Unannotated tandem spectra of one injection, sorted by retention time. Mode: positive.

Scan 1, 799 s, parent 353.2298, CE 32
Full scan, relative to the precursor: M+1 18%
m/z (Th)|relative abundance
353.0232|0.7
353.2296|100.0
353.4323|0.8

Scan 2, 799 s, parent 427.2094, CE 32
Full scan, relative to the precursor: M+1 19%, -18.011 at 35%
m/z (Th)|relative abundance
72.0805|1.4
84.0802|1.1
201.0503|1.5
300.1337|6.1
369.1921|0.9
371.1518|1.8
381.2017|1.7
391.1764|1.9
405.8958|0.7
408.7102|0.8
409.1956|9.6
418.2854|1.2
427.2125|100.0

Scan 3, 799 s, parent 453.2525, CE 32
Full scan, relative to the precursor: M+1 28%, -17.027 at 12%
m/z (Th)|relative abundance
107.0496|3.3
193.0562|3.5
211.0646|3.3
213.0797|3.8
329.1783|3.5
341.1785|7.7
359.1898|96.8
367.1966|9.2
377.2001|27.0
385.2030|10.9
391.2154|3.8
403.2146|18.9
421.2264|100.0
436.7371|3.7
439.2367|64.6

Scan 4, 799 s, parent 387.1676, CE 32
m/z (Th)|relative abundance
81.0687|12.8
170.9924|9.1
174.9878|10.4
189.0034|8.4
207.1150|8.3
235.1070|7.8
239.1393|15.4
255.1411|19.8
259.0450|8.1
267.1386|19.6
305.1901|27.8
323.1998|57.2
333.1847|20.0
341.2136|20.9
351.1961|92.2
355.1815|11.4
369.2056|100.0
385.1440|11.5

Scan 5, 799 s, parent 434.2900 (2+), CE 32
m/z (Th)|relative abundance
69.0704|3.0
72.3569|2.3
80.9480|3.8
81.0700|3.2
84.0807|3.8
233.1539|2.4
248.1623|3.1
302.7537|2.4
334.2057|3.1
402.2859|8.6
411.2914|4.6
416.2782|9.1
425.2873|20.5
425.7903|10.2
434.2924|100.0

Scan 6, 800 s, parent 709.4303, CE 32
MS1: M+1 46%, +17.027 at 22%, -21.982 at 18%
m/z (Th)|relative abundance
217.0660|1.9
245.1157|2.4
451.2813|6.3
673.4060|4.1
691.4146|11.5
709.4283|100.0

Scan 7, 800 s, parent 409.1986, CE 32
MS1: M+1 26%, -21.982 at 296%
m/z (Th)|relative abundance
100.1301|3.1
377.1929|5.4
409.1948|100.0

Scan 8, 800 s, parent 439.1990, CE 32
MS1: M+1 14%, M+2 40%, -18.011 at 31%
m/z (Th)|relative abundance
81.0693|60.2
84.0803|68.3
107.0501|54.4
264.2883|40.7
349.1630|100.0
359.1884|58.0
377.1658|81.9
423.1795|43.9
430.7809|60.0
439.2005|72.3

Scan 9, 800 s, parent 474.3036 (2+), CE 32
m/z (Th)|relative abundance
81.0699|4.5
107.0488|12.1
119.0492|14.7
123.0440|19.5
147.0431|16.4
165.0551|17.7
433.2905|9.2
442.2945|7.0
442.7989|6.4
448.3105|5.1
450.8005|5.3
451.3048|7.0
451.8067|6.1
456.2791|7.6
464.7918|14.2
465.2967|29.8
465.7978|13.9
474.3040|100.0

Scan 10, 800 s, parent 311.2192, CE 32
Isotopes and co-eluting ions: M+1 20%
m/z (Th)|relative abundance
279.2123|1.4
311.2193|100.0

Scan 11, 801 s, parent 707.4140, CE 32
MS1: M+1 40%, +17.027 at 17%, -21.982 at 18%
m/z (Th)|relative abundance
176.8388|1.0
176.8676|0.8
355.1812|1.0
371.1818|1.3
373.1932|0.8
445.2375|1.3
467.2738|1.3
505.2598|1.0
671.3934|2.4
689.4012|17.4
707.4132|100.0

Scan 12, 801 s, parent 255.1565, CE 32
m/z (Th)|relative abundance
80.9480|8.2
84.9597|100.0
139.0737|22.0
146.9790|11.5
164.9887|19.5
183.0007|9.3
190.9699|11.6
195.0008|27.5
196.9201|13.3
196.9580|14.0
208.9791|46.6
213.0101|49.6
222.9958|51.8
226.9808|22.6
227.0310|8.6
231.0216|9.5
240.9383|19.3
241.0056|37.4

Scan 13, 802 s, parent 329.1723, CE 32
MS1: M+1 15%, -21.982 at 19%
m/z (Th)|relative abundance
98.9841|7.6
174.9915|1.7
176.9892|0.6
329.1704|100.0

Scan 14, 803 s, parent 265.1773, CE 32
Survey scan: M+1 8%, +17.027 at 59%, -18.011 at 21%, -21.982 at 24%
m/z (Th)|relative abundance
72.9377|3.7
80.9477|3.2
84.9597|4.5
95.0857|2.3
121.1025|2.5
146.9743|4.6
190.9879|2.9
202.9860|6.2
208.8858|3.5
218.8743|2.9
220.9526|2.8
220.9952|9.8
227.9554|6.7
232.9961|4.1
236.9566|3.9
237.9102|3.9
251.0066|5.2
265.1810|100.0

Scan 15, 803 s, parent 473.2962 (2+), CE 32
m/z (Th)|relative abundance
81.0700|3.7
107.0496|10.9
119.0495|12.9
123.0441|22.5
147.0446|13.2
165.0547|17.5
248.1653|4.1
367.2231|7.5
411.2560|4.7
432.2792|5.2
441.2888|7.2
441.7939|4.1
448.3093|5.5
450.2953|6.6
455.2407|34.0
464.2902|25.6
464.7951|11.5
473.2964|100.0

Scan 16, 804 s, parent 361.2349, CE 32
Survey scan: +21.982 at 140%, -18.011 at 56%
m/z (Th)|relative abundance
93.0697|35.3
135.1161|50.7
342.2233|33.7
343.2269|100.0

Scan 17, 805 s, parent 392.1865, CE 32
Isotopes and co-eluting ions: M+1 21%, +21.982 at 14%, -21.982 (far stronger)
m/z (Th)|relative abundance
81.0703|2.2
126.9828|62.8
144.0103|11.8
149.0230|17.4
149.0618|2.8
150.0279|3.9
227.1788|3.1
271.1655|5.7
375.1542|3.5
392.1825|100.0

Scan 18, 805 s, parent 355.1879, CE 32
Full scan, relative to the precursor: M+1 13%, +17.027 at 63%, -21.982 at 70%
m/z (Th)|relative abundance
91.0557|1.5
302.8233|2.1
313.1371|2.5
341.2325|2.2
355.1828|100.0

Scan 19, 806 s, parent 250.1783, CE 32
m/z (Th)|relative abundance
98.9843|73.7
134.1046|57.1
190.1677|100.0

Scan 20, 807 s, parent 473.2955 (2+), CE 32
m/z (Th)|relative abundance
95.0496|4.7
107.0497|11.9
119.0496|17.4
123.0443|27.0
147.0444|16.6
165.0548|25.7
182.0822|8.5
327.1967|5.5
432.2889|8.3
441.2916|9.9
441.7915|5.7
450.2947|6.7
455.2440|10.0
455.7877|4.9
464.2906|31.6
464.7916|8.6
473.2971|100.0
763.5303|8.3

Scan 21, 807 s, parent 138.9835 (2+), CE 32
m/z (Th)|relative abundance
217.7742|77.7
273.5323|100.0

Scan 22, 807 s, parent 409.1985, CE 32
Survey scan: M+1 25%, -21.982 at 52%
m/z (Th)|relative abundance
55.0554|3.9
286.1710|3.6
302.7961|8.6
399.6982|4.1
407.2368|11.1
409.1960|100.0

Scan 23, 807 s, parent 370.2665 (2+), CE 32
m/z (Th)|relative abundance
67.0546|13.4
79.0545|10.9
81.0701|13.3
91.0540|22.6
95.0858|13.9
105.0703|37.5
119.0860|40.5
122.0274|100.0
123.1165|21.4
133.1010|31.6
147.0813|12.3
147.1177|17.9
187.1480|9.8
189.1636|86.4
231.1746|16.8
249.1865|17.5
310.1849|16.4
324.2036|11.7

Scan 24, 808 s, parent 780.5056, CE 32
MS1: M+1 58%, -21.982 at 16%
m/z (Th)|relative abundance
91.0551|5.7
95.0858|4.0
107.0489|3.2
131.0852|4.4
132.0789|3.7
189.1540|5.0
201.1507|6.2
247.1600|5.6
260.1650|4.8
262.1809|5.1
303.2209|7.5
384.2891|4.2
426.2269|9.0
430.2949|100.0
444.2395|20.7
446.2888|10.6
464.2666|3.7
762.4893|24.7

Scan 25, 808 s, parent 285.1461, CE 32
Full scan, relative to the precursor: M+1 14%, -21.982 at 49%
m/z (Th)|relative abundance
84.9601|39.8
109.1018|6.8
121.8633|5.6
196.0980|5.7
215.1141|7.6
226.0844|9.6
226.9593|6.4
228.0912|12.0
238.8709|17.7
239.0807|17.8
239.1343|6.4
243.1133|70.5
256.8835|11.9
258.8770|7.5
267.1130|100.0
270.0995|17.1
271.2278|8.3

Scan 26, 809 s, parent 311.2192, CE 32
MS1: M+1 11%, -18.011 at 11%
m/z (Th)|relative abundance
80.9479|0.6
84.9593|1.4
96.9387|0.5
208.8828|0.8
218.8689|0.6
220.8831|0.6
223.0729|0.8
225.0421|1.0
237.0922|0.7
251.0699|1.0
265.0144|0.6
265.0810|0.6
283.0254|0.6
284.8801|0.9
296.9150|0.6
302.7996|0.7
311.2200|100.0

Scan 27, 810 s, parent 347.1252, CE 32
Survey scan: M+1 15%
m/z (Th)|relative abundance
70.9124|44.6
133.0979|47.7
206.9258|49.7
233.0691|46.8
287.1879|100.0
291.1157|70.1
301.2018|60.2
302.7856|53.4

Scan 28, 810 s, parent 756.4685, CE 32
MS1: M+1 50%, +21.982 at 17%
m/z (Th)|relative abundance
131.0868|5.5
155.0863|6.5
159.0806|6.3
182.0814|5.2
196.0973|10.6
215.1432|7.4
299.1978|11.6
308.1522|6.1
322.1676|7.5
376.2512|6.0
404.2454|22.7
420.2368|16.4
422.2536|100.0
448.3008|12.2
638.3739|6.8
720.4474|6.4
738.4617|83.3
756.4734|95.6

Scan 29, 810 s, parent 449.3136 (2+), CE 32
m/z (Th)|relative abundance
81.0698|5.3
84.0814|3.8
248.1676|5.7
334.2151|3.7
360.2549|4.3
405.2065|4.8
408.2960|9.2
408.7983|3.9
417.1634|4.4
417.2971|8.7
417.8057|4.7
426.3082|7.8
431.1799|8.5
431.2951|8.7
439.7931|9.6
440.3071|21.4
440.8100|10.5
449.3117|100.0

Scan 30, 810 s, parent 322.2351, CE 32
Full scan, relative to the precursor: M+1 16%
m/z (Th)|relative abundance
72.9375|5.2
84.9379|3.3
102.9491|2.8
190.8754|7.1
208.8842|16.7
218.8727|7.6
220.8829|5.1
224.8831|3.5
290.1357|5.5
290.2088|92.0
290.9221|3.4
308.9358|13.3
322.2380|100.0

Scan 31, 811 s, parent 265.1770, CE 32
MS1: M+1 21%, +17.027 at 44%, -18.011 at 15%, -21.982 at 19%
m/z (Th)|relative abundance
57.0701|4.3
84.9603|8.6
95.0856|5.5
96.9374|4.9
146.9752|5.2
149.1327|4.0
176.8999|4.3
202.9852|9.8
208.8831|8.4
220.9959|11.3
227.9542|9.8
232.9942|8.3
234.9589|4.5
236.9612|4.0
237.0924|5.6
237.9093|5.3
251.0069|8.6
265.1800|100.0

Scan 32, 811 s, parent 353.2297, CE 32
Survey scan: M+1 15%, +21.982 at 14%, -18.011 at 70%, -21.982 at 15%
m/z (Th)|relative abundance
62.1402|1.2
143.0602|1.2
353.2333|100.0

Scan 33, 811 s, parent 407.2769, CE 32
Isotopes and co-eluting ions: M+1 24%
m/z (Th)|relative abundance
72.9329|1.5
73.0758|1.8
218.0102|1.8
371.2130|4.3
389.2635|6.2
393.1976|2.4
397.7795|2.7
398.6891|2.5
407.2814|100.0

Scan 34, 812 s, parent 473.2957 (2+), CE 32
m/z (Th)|relative abundance
81.0696|7.9
84.0808|7.1
107.0494|15.5
119.0488|11.1
123.0439|12.8
147.0446|12.4
165.0549|10.5
432.2814|8.6
446.2802|7.8
448.2971|8.2
450.2963|7.8
450.8065|7.8
455.2953|24.5
455.7863|10.5
463.7863|8.6
464.2899|100.0
464.7925|46.4
473.2979|86.2

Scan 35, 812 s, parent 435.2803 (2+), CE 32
m/z (Th)|relative abundance
69.0701|9.1
83.0858|9.3
86.0965|10.2
107.0497|18.0
123.0452|8.7
321.1242|11.8
355.1566|37.0
371.1403|8.9
373.1677|81.3
391.1847|9.0
403.2800|12.1
417.2715|17.9
417.7146|13.6
425.7864|14.7
426.2804|37.8
426.7149|67.0
480.2768|9.7
498.2858|100.0

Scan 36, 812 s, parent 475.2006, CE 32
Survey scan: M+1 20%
m/z (Th)|relative abundance
55.0548|34.8
81.0697|31.3
107.0490|100.0
119.0488|71.8
123.0439|93.2
165.0538|59.4
171.8114|30.2
425.1628|37.4
434.2972|33.9
442.7939|60.4
443.1723|66.8
451.3055|42.8
451.7990|51.2
456.2932|36.6
461.1804|34.8
465.2874|82.4
465.7854|81.3
466.2784|33.3

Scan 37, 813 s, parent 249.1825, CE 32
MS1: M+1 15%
m/z (Th)|relative abundance
249.1825|100.0

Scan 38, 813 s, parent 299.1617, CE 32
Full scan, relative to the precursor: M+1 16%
m/z (Th)|relative abundance
271.1293|0.5
299.1616|100.0

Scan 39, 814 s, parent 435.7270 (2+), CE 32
m/z (Th)|relative abundance
83.0858|9.2
107.0488|17.8
321.1266|14.2
355.1584|39.1
373.1681|73.2
374.1796|12.3
376.6813|9.0
403.1830|8.7
403.2881|8.5
412.2895|9.8
417.2743|12.8
417.7171|8.9
426.2794|34.5
426.7088|52.5
427.2130|22.2
480.2683|7.8
498.2846|100.0
499.2861|21.3

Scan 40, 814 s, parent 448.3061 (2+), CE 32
m/z (Th)|relative abundance
69.0697|2.2
81.0697|3.1
84.0807|2.4
86.0962|2.4
248.1646|6.3
335.2104|2.6
348.2202|3.2
350.2411|2.2
398.1502|2.6
402.2976|2.3
416.1622|4.0
416.2982|6.6
425.3036|3.6
425.8073|2.3
430.2976|6.3
439.3013|18.8
439.8020|8.4
448.3065|100.0

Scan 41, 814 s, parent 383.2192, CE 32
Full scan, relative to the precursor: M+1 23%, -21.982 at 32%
m/z (Th)|relative abundance
365.2082|0.7
383.2194|100.0

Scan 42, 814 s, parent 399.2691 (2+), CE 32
m/z (Th)|relative abundance
81.0695|15.5
84.0811|57.3
204.1120|13.9
331.2304|13.5
340.2421|31.2
340.7468|20.5
349.2509|62.6
349.7519|25.9
358.2567|33.5
358.7570|15.2
363.2496|27.7
372.2531|64.1
372.7563|23.9
381.1669|33.2
381.2656|50.3
381.7552|18.9
390.2641|23.9
417.1948|100.0

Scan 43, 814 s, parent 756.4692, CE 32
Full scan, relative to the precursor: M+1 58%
m/z (Th)|relative abundance
67.0544|4.1
81.0702|7.6
105.0699|4.9
117.0698|4.2
119.0862|4.2
131.0867|4.2
138.0544|4.0
166.0506|5.7
184.0602|4.1
204.0886|4.1
322.2021|4.2
420.2741|9.3
422.2657|14.5
448.3041|20.6
450.3167|6.2
702.4305|4.5
720.4523|36.5
738.4621|100.0

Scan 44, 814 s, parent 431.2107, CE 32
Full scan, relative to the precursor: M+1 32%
m/z (Th)|relative abundance
381.1720|10.8
399.1843|100.0
417.1949|45.8

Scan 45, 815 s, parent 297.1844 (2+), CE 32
m/z (Th)|relative abundance
81.0701|8.5
85.0285|23.5
91.0548|5.4
93.0705|6.9
95.0859|10.5
105.0707|5.5
119.0867|7.1
183.1191|7.0
236.6717|12.4
253.8681|10.7
256.1538|5.5
265.0202|8.4
279.2272|7.5
281.0514|17.5
283.0299|26.7
283.9178|5.6
299.0614|100.0
300.0654|6.3

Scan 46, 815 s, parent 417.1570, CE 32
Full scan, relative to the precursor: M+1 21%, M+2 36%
m/z (Th)|relative abundance
55.9066|19.7
140.9866|30.0
189.0040|29.5
194.9940|22.7
211.0276|76.4
215.9155|23.8
219.0289|28.5
237.0409|22.7
284.1063|22.5
302.7884|28.1
315.1259|40.7
323.1192|23.7
333.1381|65.7
351.1471|69.4
399.1777|100.0
403.2235|50.3

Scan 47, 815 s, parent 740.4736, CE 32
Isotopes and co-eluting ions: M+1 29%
m/z (Th)|relative abundance
162.1295|4.4
208.1334|4.9
217.0852|5.3
302.7572|3.8
388.2736|4.2
404.2438|5.2
406.2556|13.0
434.2877|6.2
622.3680|10.1
722.4645|31.7
740.4755|100.0

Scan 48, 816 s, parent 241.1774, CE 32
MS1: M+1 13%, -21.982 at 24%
m/z (Th)|relative abundance
75.0747|0.5
84.9594|0.8
99.0801|1.3
105.0334|1.7
168.9227|0.6
182.9414|1.6
183.9127|2.9
199.2238|0.6
200.9569|0.6
208.9819|1.7
212.9724|1.1
213.0122|0.7
241.1774|100.0

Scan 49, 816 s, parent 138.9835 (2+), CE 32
m/z (Th)|relative abundance
50.5112|73.6
50.6235|72.1
57.0314|79.4
64.5071|83.0
74.4879|72.3
76.1638|72.5
79.7976|100.0
90.8967|70.8
95.8537|72.0
136.6478|72.7
156.8564|75.5
161.6216|77.1
185.5819|73.6
188.4623|73.5
189.2702|77.7
202.7075|75.5
210.8584|73.3
266.3198|76.2

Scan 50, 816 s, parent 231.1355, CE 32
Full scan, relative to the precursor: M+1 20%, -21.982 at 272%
m/z (Th)|relative abundance
84.9597|25.5
105.0332|9.7
147.9865|7.1
184.9471|11.8
187.0089|17.3
199.0249|10.6
201.0234|13.4
203.8495|7.6
216.9262|8.9
217.0290|28.3
231.1327|100.0

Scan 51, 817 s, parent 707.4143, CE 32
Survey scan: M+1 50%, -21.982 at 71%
m/z (Th)|relative abundance
80.9486|1.8
405.2136|2.2
689.3962|8.0
707.4128|100.0

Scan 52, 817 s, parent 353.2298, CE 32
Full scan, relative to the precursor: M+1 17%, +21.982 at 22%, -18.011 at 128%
m/z (Th)|relative abundance
81.9806|1.6
137.0990|1.6
255.1389|2.2
266.9813|1.8
274.9787|1.6
335.2117|3.1
339.1533|2.2
353.2309|100.0

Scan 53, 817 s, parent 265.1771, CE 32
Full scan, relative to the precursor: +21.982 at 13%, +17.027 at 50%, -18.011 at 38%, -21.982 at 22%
m/z (Th)|relative abundance
81.0710|8.5
84.9600|15.1
96.9384|11.1
144.9599|7.3
146.9755|12.2
176.9011|7.8
190.9832|8.5
202.9850|18.0
206.8663|7.5
208.8837|12.2
220.9966|25.3
227.9529|17.2
232.9980|17.0
234.9608|7.8
236.9581|10.1
237.9093|14.7
251.0094|10.3
265.1745|100.0

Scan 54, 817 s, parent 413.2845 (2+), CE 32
m/z (Th)|relative abundance
69.0700|21.1
81.0697|13.3
171.0055|6.1
189.0157|9.5
240.1677|6.2
301.1403|39.0
354.2616|8.3
363.2682|19.3
372.2737|23.3
372.7796|11.5
377.2654|8.9
381.2919|11.6
386.2699|32.2
386.7680|8.3
395.2745|86.3
395.7776|33.0
404.2813|100.0
404.7834|47.5

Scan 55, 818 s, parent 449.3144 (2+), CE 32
m/z (Th)|relative abundance
81.0700|5.3
86.0968|3.9
248.1665|4.7
351.2508|5.2
383.2636|3.9
404.3127|3.7
408.2974|6.8
416.2833|5.9
417.3049|8.8
417.8071|4.4
426.3082|9.6
426.8119|4.0
431.2947|8.6
439.8018|11.0
440.3053|16.7
440.8097|8.4
449.3153|100.0
463.3189|4.8

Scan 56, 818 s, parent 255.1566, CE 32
m/z (Th)|relative abundance
84.9597|100.0
139.0722|15.7
146.9787|11.4
164.9887|25.0
176.9899|8.3
183.0001|11.4
190.9680|13.8
194.9996|30.6
196.9196|10.1
196.9565|14.9
208.9786|47.4
213.0106|54.0
222.9940|55.8
226.9834|30.6
231.0205|10.0
240.9373|15.6
241.0042|36.4
255.1548|34.6

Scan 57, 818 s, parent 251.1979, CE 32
m/z (Th)|relative abundance
84.9599|13.9
98.9844|100.0
99.0805|23.1
143.0009|19.4
149.0237|22.1
158.9937|19.1
161.0114|54.6
167.0858|12.2
173.0114|82.0
188.9701|18.6
195.0817|16.4
206.9805|37.0
218.9759|12.3
219.0171|32.5
219.0576|15.7
223.0767|14.5
236.9924|17.8
251.2003|79.0

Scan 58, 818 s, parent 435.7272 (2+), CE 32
m/z (Th)|relative abundance
69.0699|10.6
98.9847|52.4
107.0493|21.1
123.0439|15.5
165.0546|18.1
321.1239|23.2
334.2374|11.8
344.7006|14.2
355.1583|38.2
373.1696|94.7
374.1748|11.9
391.1783|21.1
417.2722|17.4
426.2741|35.1
426.7161|84.4
427.2235|19.4
498.2863|100.0
499.2948|21.2

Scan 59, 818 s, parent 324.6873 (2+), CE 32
m/z (Th)|relative abundance
80.9477|25.0
81.0697|18.1
91.3303|17.2
162.1129|25.6
202.8739|99.8
203.8796|17.8
209.8833|23.6
218.8688|63.9
219.8719|20.7
220.8859|85.7
278.9427|55.1
290.9631|84.8
296.9533|100.0
308.9742|80.2
309.9320|17.1
314.9637|64.9
324.6899|49.8
326.9893|20.8

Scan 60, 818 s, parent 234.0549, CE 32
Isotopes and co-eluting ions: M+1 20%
m/z (Th)|relative abundance
55.9348|24.6
71.9296|12.3
72.9372|27.2
84.9594|31.2
90.9482|24.0
102.9479|18.9
132.9581|14.2
142.9801|13.5
145.0501|82.6
156.0409|18.5
173.0464|25.0
174.0514|58.2
192.0619|16.8
201.0428|19.1
202.0481|100.0
206.9238|10.9
219.9738|17.7
220.0234|12.8

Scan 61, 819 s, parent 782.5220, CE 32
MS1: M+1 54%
m/z (Th)|relative abundance
165.0788|7.6
208.1342|6.5
220.1339|7.6
221.1404|9.0
222.1515|9.1
248.1660|6.1
265.1668|5.8
288.1983|6.0
302.2122|5.1
321.2310|10.5
334.1999|11.5
348.2140|13.1
402.3006|8.3
430.2950|17.0
446.2898|6.2
448.3054|90.8
764.5096|23.1
782.5195|100.0

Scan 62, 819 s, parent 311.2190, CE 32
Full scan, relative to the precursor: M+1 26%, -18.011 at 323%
m/z (Th)|relative abundance
80.9483|1.4
81.0709|0.7
84.9596|2.2
95.0851|1.0
96.9369|0.9
185.0435|1.2
218.8715|1.2
284.8795|1.1
294.0530|2.7
296.9181|1.5
311.2203|100.0

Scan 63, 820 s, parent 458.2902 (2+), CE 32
m/z (Th)|relative abundance
66.5184|13.2
67.3109|14.0
91.0548|15.7
131.0504|26.3
234.1492|35.9
417.2769|21.6
426.2607|21.4
435.2895|20.9
439.7996|28.6
440.2863|22.5
440.7946|20.0
448.8058|32.5
449.2865|100.0
449.7867|58.6
706.8013|16.8

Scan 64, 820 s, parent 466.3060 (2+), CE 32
m/z (Th)|relative abundance
81.0699|3.2
91.0537|3.6
107.0492|5.0
120.0814|2.8
131.0510|2.9
236.1637|3.2
248.1651|4.1
425.2883|4.9
433.8026|3.0
434.2968|7.4
434.8024|3.0
443.3063|7.8
443.8114|3.5
448.2916|6.2
456.7962|10.1
457.2990|16.8
457.8015|8.8
466.3065|100.0

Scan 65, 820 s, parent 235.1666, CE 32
m/z (Th)|relative abundance
56.9650|29.5
57.0700|46.6
84.9596|78.5
95.0858|47.0
106.9631|66.7
129.1384|66.1
140.8953|84.4
145.0163|31.2
158.9056|49.0
163.0298|29.6
176.9167|35.3
179.1066|77.0
188.9148|55.0
188.9683|28.3
189.0430|81.7
206.9275|93.2
207.0546|100.0
221.0276|34.0

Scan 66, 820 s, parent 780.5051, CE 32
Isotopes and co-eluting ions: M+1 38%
m/z (Th)|relative abundance
132.0805|7.5
155.0837|5.9
430.2968|100.0
446.2920|48.2
448.3038|41.0
501.5527|8.2
506.3076|6.9
508.3411|9.4
762.4926|66.7
780.4982|96.2

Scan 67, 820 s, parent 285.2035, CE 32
m/z (Th)|relative abundance
84.9599|38.1
208.8876|5.6
216.8687|4.5
228.0886|10.6
238.1059|7.8
238.8731|12.1
243.1122|33.5
253.1339|6.2
256.8830|10.3
257.8805|6.1
258.8750|6.7
260.9428|4.7
270.1371|6.5
285.2035|100.0

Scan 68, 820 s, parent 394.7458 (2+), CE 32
m/z (Th)|relative abundance
105.7883|6.5
302.7806|12.3
376.7337|39.4
377.2359|12.1
385.7405|100.0
386.2421|38.5
394.7474|42.9
602.2749|8.4

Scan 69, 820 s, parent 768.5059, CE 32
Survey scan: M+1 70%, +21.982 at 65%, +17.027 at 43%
m/z (Th)|relative abundance
107.0737|3.4
162.1268|6.0
207.1263|5.8
208.1329|5.5
215.1439|3.7
288.1931|6.3
299.2041|5.0
334.2010|17.3
416.2802|3.3
434.2901|100.0
750.4896|5.8
768.5002|12.5

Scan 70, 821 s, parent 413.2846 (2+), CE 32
m/z (Th)|relative abundance
69.0698|11.1
81.0702|14.5
83.0858|7.8
91.0532|9.2
171.0059|7.7
189.0170|15.8
298.5695|6.4
301.1407|57.9
363.2664|15.8
372.2766|12.3
381.2931|10.8
386.2722|32.1
386.7670|9.3
395.2772|88.7
395.7765|37.5
404.2804|100.0
404.7846|41.4

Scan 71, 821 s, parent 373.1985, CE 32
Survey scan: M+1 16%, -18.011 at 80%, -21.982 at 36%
m/z (Th)|relative abundance
85.0281|1.6
202.1801|2.1
302.7864|2.6
373.1958|100.0

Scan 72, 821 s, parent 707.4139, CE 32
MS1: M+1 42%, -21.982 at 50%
m/z (Th)|relative abundance
671.4199|3.1
689.3959|10.9
707.4122|100.0

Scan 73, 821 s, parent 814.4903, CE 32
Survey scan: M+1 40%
m/z (Th)|relative abundance
189.1526|6.5
200.1432|10.4
246.1503|4.1
299.2031|4.5
353.1945|3.9
480.2759|100.0
814.4890|6.3

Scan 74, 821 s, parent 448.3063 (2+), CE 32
m/z (Th)|relative abundance
69.0696|2.1
81.0700|3.6
84.0810|2.2
86.0965|2.6
222.1499|2.1
234.1510|2.9
248.1651|5.2
302.2111|3.5
320.2191|2.3
348.2188|4.6
402.3005|3.0
407.2958|2.9
416.2982|5.6
425.3054|3.0
430.2953|7.1
439.3021|15.7
439.8044|8.1
448.3073|100.0

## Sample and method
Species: Homo sapiens
Instrument: Thermo Q Exactive HF-X Orbitrap
Run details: clinical group: low semen quality; material: seminal plasma; birth outcome: Live birth; chromatography: Reversed phase; Acquity UPLC HSS T3 C18 (100 x 2.1mm, 1.8um)
Study: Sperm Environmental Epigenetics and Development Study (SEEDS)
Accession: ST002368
